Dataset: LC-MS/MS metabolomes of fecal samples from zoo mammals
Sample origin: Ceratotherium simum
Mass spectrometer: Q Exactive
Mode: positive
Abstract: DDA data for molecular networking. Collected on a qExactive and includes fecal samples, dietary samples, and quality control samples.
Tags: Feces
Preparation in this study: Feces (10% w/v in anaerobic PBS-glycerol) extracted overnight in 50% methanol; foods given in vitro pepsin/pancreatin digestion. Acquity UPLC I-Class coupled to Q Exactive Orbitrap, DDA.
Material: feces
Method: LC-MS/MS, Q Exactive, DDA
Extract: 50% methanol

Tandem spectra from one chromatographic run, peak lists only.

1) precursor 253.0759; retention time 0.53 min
161.0295:1000
207.0712:140
234.9610:110
216.9503:94
133.0345:58

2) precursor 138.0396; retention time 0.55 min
84.9597:1000
56.9651:479
133.0346:238
102.9701:160
115.0239:96
90.9480:43

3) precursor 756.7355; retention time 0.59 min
96.9218:1000
112.8957:704
80.9479:589
114.8932:410
98.9190:298
232.8964:253
258.8181:239
82.9449:234
90.9766:231
256.8201:216

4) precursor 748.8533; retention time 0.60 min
96.9218:1000
272.7945:275
98.9189:272
270.7970:223
80.9478:218
254.8236:216
256.8207:176
112.8957:160
302.8279:112
196.8651:108

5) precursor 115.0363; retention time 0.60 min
115.0365:1000
73.9711:31
65.0656:28

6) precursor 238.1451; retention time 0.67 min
177.9922:1000
164.9844:371
163.9764:211
151.9769:183
145.9660:145
179.9718:89
149.9612:80
133.9662:78
191.0227:76
90.9479:73

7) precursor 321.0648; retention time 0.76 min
229.0181:1000
228.9800:771
246.9865:396
199.0080:147
211.0079:125
172.9520:55
149.0123:52
223.0122:51
222.0132:43

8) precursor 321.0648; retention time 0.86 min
229.0183:1000
228.9809:442
246.9796:321
199.0080:160
211.0081:136
241.0224:52
223.0129:50
228.0227:48
222.0127:46

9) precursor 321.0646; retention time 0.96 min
229.0183:1000
246.9791:329
228.9767:296
199.0077:166
211.0078:145
228.0222:52
149.0124:44

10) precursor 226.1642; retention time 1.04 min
184.9477:1000
197.0127:717
207.0555:301
223.0755:264
152.9865:164
164.9851:139
170.9979:85
149.0112:83
199.1479:77
88.9279:74

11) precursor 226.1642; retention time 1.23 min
184.9474:1000
197.0124:327
164.9849:220
152.9870:155
207.0550:153
223.0761:143
95.0853:74
209.0128:73
208.0588:51
57.0338:41

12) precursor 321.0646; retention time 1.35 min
229.0183:1000
246.9786:265
228.9716:173
211.0078:167
221.0104:143
199.0078:121
228.0224:54
247.0768:48
149.0119:46

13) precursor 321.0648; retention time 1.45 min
229.0183:1000
221.0104:318
246.9783:284
228.9679:186
199.0081:140
211.0082:138
228.0218:56

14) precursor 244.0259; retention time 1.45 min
221.0105:1000
202.9998:149
164.9844:144
158.9807:55

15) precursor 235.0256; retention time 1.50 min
164.9845:1000
192.9790:448
235.0263:406
148.9897:327
179.0002:192
233.0105:135
165.9862:129
217.0556:128
211.9418:112
179.1065:91

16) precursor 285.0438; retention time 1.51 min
229.0185:1000
255.0339:705
265.0858:452
221.0105:390
285.0447:380
211.0081:214
211.0557:198
247.0751:152
239.0211:104
164.9847:94

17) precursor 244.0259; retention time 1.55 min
221.0105:1000
202.9997:168
164.9845:162
191.0002:57
146.9735:41

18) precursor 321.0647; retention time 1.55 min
229.0184:1000
221.0106:287
246.9777:236
228.9674:157
211.0078:132
221.0869:102
199.0079:96
228.0226:46

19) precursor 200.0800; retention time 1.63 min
119.0359:1000
200.0801:390
163.0621:206
128.0412:189
181.0325:92
184.0675:76
128.9510:72
110.0305:66
74.0963:66
147.0490:52

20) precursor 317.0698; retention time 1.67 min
243.0342:1000
317.0704:606
237.0641:403
219.0538:315
187.0076:226
269.0503:167
168.9975:145
225.0231:112
211.0075:107
213.0234:91

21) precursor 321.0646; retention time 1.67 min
229.0183:1000
246.9793:225
228.9668:189
199.0075:142
211.0085:130
173.0384:44

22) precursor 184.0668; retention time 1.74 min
119.0359:1000
113.9637:422
128.0411:211
127.0220:166
131.9742:144
141.9586:137
112.0280:113
147.0490:101
159.9688:99
72.9372:88

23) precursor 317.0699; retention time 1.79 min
243.0341:1000
317.0709:414
219.0538:169
237.0638:143
187.0080:112
269.0491:91
225.0232:85
242.0380:49

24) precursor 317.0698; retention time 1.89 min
243.0341:1000
317.0707:375
219.0539:153
237.0646:138
187.0079:90
225.0234:86
269.0493:71
242.0379:53

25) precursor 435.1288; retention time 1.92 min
219.0538:1000
237.0641:981
255.0302:878
223.0753:73

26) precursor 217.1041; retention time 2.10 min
217.1046:1000
149.0121:532
177.0069:310
151.9373:181
72.0808:174
131.0014:173
167.0227:121
133.9269:111
195.0176:82

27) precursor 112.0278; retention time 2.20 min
84.0150:1000
93.0202:792
56.9651:177
75.0097:166
90.0151:59
99.0202:57

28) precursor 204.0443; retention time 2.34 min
163.0179:1000
181.0285:438
145.0074:323
151.0181:73
121.9579:61
81.0004:49

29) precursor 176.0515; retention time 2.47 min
125.0026:1000
135.0232:799
123.0231:636
106.9919:546
149.0121:478
158.0029:451
153.0334:323
101.0598:257
151.9377:245
139.0331:213

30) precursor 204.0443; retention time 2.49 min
163.0179:1000
181.0285:428
145.0075:327
151.0180:102
176.0705:83
121.9579:77
144.1019:65
186.1121:57
186.1488:54
133.0077:47

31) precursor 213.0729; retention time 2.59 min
149.0121:1000
213.0731:521
131.0015:513
149.9405:214
167.0227:201
131.9299:129
112.9910:109
56.9651:60
172.0278:57
148.9688:41

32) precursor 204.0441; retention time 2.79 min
163.0179:1000
181.0286:414
145.0075:341
121.9578:91
151.0181:76

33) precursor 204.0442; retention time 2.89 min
163.0180:1000
181.0287:468
145.0075:342
121.9579:117
151.0182:88
176.0707:47
133.0077:45
139.9819:45

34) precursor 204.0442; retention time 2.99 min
163.0180:1000
181.0286:452
145.0075:302
121.9579:104
151.0183:99
83.0855:59

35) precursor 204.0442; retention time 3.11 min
163.0179:1000
181.0286:435
145.0075:362
121.9578:119
151.0181:77
133.0075:44
139.9819:40

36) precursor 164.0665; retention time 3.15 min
100.0242:1000
118.0348:305
82.0137:182
115.0865:175
121.9578:121
123.0401:111
105.0334:95
149.0121:83
123.9547:77
164.0688:55

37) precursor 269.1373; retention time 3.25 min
127.0753:1000
269.1357:566
109.0648:549
137.0596:411
209.1172:408
187.1117:405
205.1225:396
191.1066:354
177.0072:321
85.0647:317

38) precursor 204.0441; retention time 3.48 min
163.0179:1000
181.0286:433
145.0076:328
121.9578:157
151.0180:67
139.9820:49
133.0074:47

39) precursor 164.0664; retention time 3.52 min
100.0243:1000
118.0348:327
115.0866:211
82.0138:194
123.0401:123
149.0120:117
105.0335:106
121.9579:96
164.0695:65
123.9546:63

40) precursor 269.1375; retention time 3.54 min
127.0752:1000
269.1354:766
109.0647:515
187.1115:492
209.1167:428
191.1064:374
205.1223:358
137.0593:301
85.0648:294
251.1268:286

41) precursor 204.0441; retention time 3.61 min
163.0180:1000
181.0286:481
145.0076:318
121.9579:163
151.0183:91
133.0074:52
139.9823:46

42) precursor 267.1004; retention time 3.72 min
267.0993:1000
107.0491:914
249.0905:633
221.0961:590
225.0908:396
145.0649:289
147.0440:173
239.1062:157
135.0435:134
173.0591:134

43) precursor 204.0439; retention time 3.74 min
163.0179:1000
181.0286:435
145.0075:336
121.9578:173
151.0180:96
133.0075:51
139.9818:49

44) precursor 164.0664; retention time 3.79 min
100.0242:1000
118.0348:391
115.0865:371
82.0137:191
149.0121:172
123.0401:126
121.9578:102
105.0334:93
131.0015:79
141.0507:66

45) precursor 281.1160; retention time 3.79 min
281.1134:1000
107.0491:668
187.0751:409
263.1063:363
217.0497:357
133.0648:311
161.0595:220
199.0391:140
145.0646:128
239.1064:117

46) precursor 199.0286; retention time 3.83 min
125.0024:1000
158.0028:743
106.9919:521
176.0133:305
74.0964:120
115.9641:91
97.0076:90
148.0191:70
100.0756:47

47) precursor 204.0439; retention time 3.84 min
163.0179:1000
181.0285:455
145.0074:334
121.9578:186
151.0181:86
133.0075:50
139.9821:43

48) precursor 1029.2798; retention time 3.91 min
387.0746:1000
369.0641:813
343.0848:214
325.0744:118
410.0898:100

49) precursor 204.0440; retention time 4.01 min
163.0179:1000
181.0286:441
145.0075:326
121.9578:195
151.0181:78
133.0074:54
139.9816:43

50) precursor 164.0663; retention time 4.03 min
100.0243:1000
118.0348:327
82.0137:180
115.0865:151
123.0402:125
121.9579:84
149.0121:78
105.0334:78
123.9548:56
141.0507:52

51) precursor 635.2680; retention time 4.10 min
261.1231:1000
206.0809:295
263.1385:220
386.2068:130
259.1079:84
287.1014:64
313.1174:62
262.1313:61
289.1180:58
189.1019:53

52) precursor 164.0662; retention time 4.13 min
100.0242:1000
118.0348:370
115.0866:217
82.0137:187
123.0401:118
149.0121:106
105.0334:91
121.9578:85
141.0507:60
123.9547:50

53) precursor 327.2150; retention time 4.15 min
291.1952:1000
219.1375:540
273.1839:533
327.2138:504
123.0804:258
109.0649:227
95.0856:203
81.0698:193
99.0804:192
57.0337:192

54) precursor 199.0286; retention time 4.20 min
125.0024:1000
158.0028:831
106.9918:521
176.0133:330
115.9640:151
74.0965:119
97.0075:94
148.0183:66
130.0079:47
100.0755:46

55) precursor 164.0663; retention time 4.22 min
100.0242:1000
118.0348:327
82.0137:196
115.0865:144
123.0400:137
121.9578:90
149.0121:77
105.0334:71
123.9548:59
141.0506:48

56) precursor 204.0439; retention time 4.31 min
163.0179:1000
181.0286:410
145.0076:332
121.9578:311
151.0181:73
139.9820:57
133.0076:48
139.9688:41

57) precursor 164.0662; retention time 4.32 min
100.0243:1000
118.0348:318
115.0865:235
82.0137:201
123.0401:123
149.0121:120
121.9578:92
105.0335:71
123.9548:59
141.0504:49

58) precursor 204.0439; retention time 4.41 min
163.0179:1000
181.0286:476
145.0075:337
121.9577:267
151.0179:86
139.9816:53
133.0074:51
139.9689:45

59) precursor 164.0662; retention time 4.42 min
100.0242:1000
118.0348:327
82.0137:204
115.0865:165
123.0401:137
149.0120:89
121.9579:78
105.0334:69
141.0506:49
123.9547:49

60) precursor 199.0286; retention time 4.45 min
125.0025:1000
158.0029:854
106.9919:494
176.0134:326
115.9640:142
74.0964:130
97.0076:101
148.0183:61
130.0081:48
128.9509:47

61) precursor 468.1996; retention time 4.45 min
415.1537:1000
397.1417:202
272.2086:116
273.2124:87
175.0751:82
109.0649:49
271.2056:49
379.1301:45

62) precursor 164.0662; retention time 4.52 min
100.0242:1000
118.0348:351
82.0137:199
115.0866:179
123.0401:146
149.0121:101
121.9578:84
105.0334:67
123.9547:64
141.0506:55

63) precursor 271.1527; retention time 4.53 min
253.1428:1000
271.1518:852
179.1066:759
235.1326:483
151.1115:398
197.1174:243
217.1221:210
121.0647:192
81.0698:132
231.0551:124

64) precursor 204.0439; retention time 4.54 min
163.0178:1000
181.0285:477
121.9578:303
145.0075:297
151.0181:78
139.9690:47
139.9808:44
133.0072:43

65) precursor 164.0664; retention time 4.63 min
100.0243:1000
118.0348:320
82.0137:201
115.0866:181
123.0402:146
121.9579:89
149.0121:80
105.0335:74
123.9547:59
141.0508:51

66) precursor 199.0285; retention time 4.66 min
125.0025:1000
158.0028:849
106.9919:501
176.0133:327
115.9640:186
74.0964:138
97.0075:99
148.0184:64
128.9508:61
133.9750:54

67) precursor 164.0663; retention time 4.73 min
100.0242:1000
118.0348:330
115.0865:195
82.0137:187
123.0401:125
149.0122:93
105.0334:72
121.9577:63
141.0506:51
123.9547:48

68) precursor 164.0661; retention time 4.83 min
100.0242:1000
118.0348:338
82.0137:198
115.0865:175
123.0402:142
149.0120:85
105.0334:77
121.9578:76
141.0506:55
123.9547:53

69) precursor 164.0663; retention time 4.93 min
100.0242:1000
118.0348:327
82.0137:196
115.0865:172
123.0401:151
149.0121:82
105.0334:75
121.9578:61
141.0505:54
123.9547:42

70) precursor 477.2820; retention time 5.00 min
299.1637:1000
477.2798:752
303.1954:729
191.1063:553
459.2703:355
285.1840:322
317.1751:274
281.1532:201
113.0597:173
145.1016:157

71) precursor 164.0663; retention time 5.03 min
100.0243:1000
118.0348:352
82.0137:208
115.0866:195
123.0402:147
149.0122:93
105.0335:76
121.9578:69
141.0507:57
123.9547:42

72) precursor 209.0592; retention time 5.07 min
84.9596:1000
209.0598:863
135.0231:609
173.0388:322
143.9967:297
125.9862:274
153.0338:216
102.9701:161
123.0231:160
149.0597:83

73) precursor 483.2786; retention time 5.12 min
289.1490:1000
483.2742:605
271.1387:394
465.2682:347
253.1276:135
115.0865:81
312.1652:77

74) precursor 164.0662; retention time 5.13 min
100.0242:1000
118.0348:327
115.0865:247
82.0137:201
123.0401:156
149.0120:114
105.0334:66
141.0508:65
121.9579:63
123.9548:48

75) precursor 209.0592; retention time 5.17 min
84.9596:1000
209.0597:655
135.0230:440
125.9861:326
143.9967:279
173.0388:260
153.0337:169
102.9701:160
123.0232:114
191.0491:68

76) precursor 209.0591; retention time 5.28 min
84.9596:1000
209.0598:637
135.0231:469
125.9862:338
143.9968:274
173.0389:257
153.0337:155
102.9701:152
123.0232:113
149.0595:69

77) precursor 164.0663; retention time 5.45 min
100.0242:1000
118.0348:317
115.0865:208
82.0137:174
123.0401:150
149.0122:103
105.0334:70
121.9578:62
141.0507:60
131.0014:47

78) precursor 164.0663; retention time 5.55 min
100.0242:1000
118.0348:321
115.0866:285
82.0137:195
123.0401:156
149.0121:143
121.9578:62
141.0506:57
131.0016:56
105.0334:55

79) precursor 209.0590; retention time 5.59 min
84.9596:1000
209.0598:401
125.9862:343
143.9968:297
135.0232:250
102.9702:165
173.0388:153
153.0338:99
117.9595:71
123.0230:69

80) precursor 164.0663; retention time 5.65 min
100.0242:1000
118.0348:384
115.0866:255
82.0137:183
123.0402:146
149.0121:117
141.0508:75
105.0335:64
121.9577:60
132.0493:40

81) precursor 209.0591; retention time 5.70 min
84.9597:1000
125.9862:331
209.0599:319
143.9969:295
135.0231:243
102.9702:145
173.0388:125
153.0338:89
117.9596:75
123.0232:62

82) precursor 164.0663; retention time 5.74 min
100.0242:1000
118.0348:343
115.0865:253
82.0137:195
123.0402:158
149.0120:130
141.0508:69
105.0334:63
121.9578:53
131.0014:48

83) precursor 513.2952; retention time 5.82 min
255.2104:1000
221.1173:117
85.0283:114

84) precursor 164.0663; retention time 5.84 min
100.0243:1000
118.0349:328
82.0138:200
115.0865:170
123.0402:164
149.0121:79
105.0336:68
121.9578:66
141.0508:61

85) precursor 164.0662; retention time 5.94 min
100.0243:1000
118.0348:311
82.0137:204
123.0402:167
115.0866:143
149.0121:64
141.0507:61
105.0335:56
121.9578:52

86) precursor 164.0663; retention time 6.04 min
100.0243:1000
118.0349:356
115.0866:230
82.0137:190
123.0402:166
149.0121:117
105.0334:65
141.0507:60
131.0016:47
132.0493:44

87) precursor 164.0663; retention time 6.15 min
100.0242:1000
118.0348:331
82.0137:207
123.0402:168
115.0866:142
105.0334:67
149.0121:63
141.0507:62
121.9577:49

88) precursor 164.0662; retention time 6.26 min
100.0243:1000
118.0348:333
82.0138:196
123.0402:189
115.0866:173
149.0121:80
141.0507:66
105.0336:57
121.9578:45

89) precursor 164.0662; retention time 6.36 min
100.0242:1000
118.0348:310
82.0137:199
123.0402:181
115.0865:120
105.0335:65
141.0507:51
149.0122:51
121.9578:48

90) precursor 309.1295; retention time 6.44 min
309.1307:1000
220.9057:509
202.8954:152
221.9064:141
243.9216:126
238.9173:110
137.0681:41
81.0700:40
291.1960:29
137.1336:27

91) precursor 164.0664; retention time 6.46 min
100.0242:1000
118.0349:366
115.0866:236
82.0137:179
123.0401:149
149.0121:124
141.0508:68
105.0334:60
131.0014:47
121.9577:40

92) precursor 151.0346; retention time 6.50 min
119.0634:1000
111.0202:563
128.0192:554
113.0709:536
108.0563:429
88.0041:395
100.0242:370
97.0095:336
87.0039:180
115.9640:160

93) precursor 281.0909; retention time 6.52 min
217.0494:1000
199.0388:380
84.9596:161
240.0652:121
235.0598:109

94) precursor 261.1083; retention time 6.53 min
261.1070:1000
173.0231:191
201.0718:182
113.0707:170
172.9532:145
192.9415:95
90.9767:90
202.0962:90
149.0126:85
167.0713:85

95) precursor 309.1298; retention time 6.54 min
309.1306:1000
220.9060:842
221.9054:293
202.8954:234
137.0687:153
238.9165:130
243.9207:107
244.9242:45
222.9021:45
203.8974:45

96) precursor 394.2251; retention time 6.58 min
371.2105:1000
353.1999:709
245.1059:570
227.0949:562
243.0904:515
257.1058:385
261.0995:233
275.1169:152
394.2222:148
335.1894:145

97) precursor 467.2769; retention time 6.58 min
371.2102:1000
353.1993:567
227.0957:294
243.0905:288
245.1055:255
257.1051:219
394.2262:123
275.1163:123
261.1012:107
335.1890:79

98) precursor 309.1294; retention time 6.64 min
309.1307:1000
220.9059:728
202.8957:300
221.9064:228
137.0689:158
243.9219:153
238.9167:129
244.9221:39
203.8969:35

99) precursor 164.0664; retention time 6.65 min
100.0243:1000
118.0349:347
82.0138:195
123.0402:162
115.0866:140
105.0335:74
141.0509:67
149.0122:65
121.9579:42

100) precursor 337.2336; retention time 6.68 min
337.2345:1000
179.0162:180
223.0052:105
80.9477:62
115.0866:57
84.9606:51
134.1663:43
241.0161:43
311.3243:42
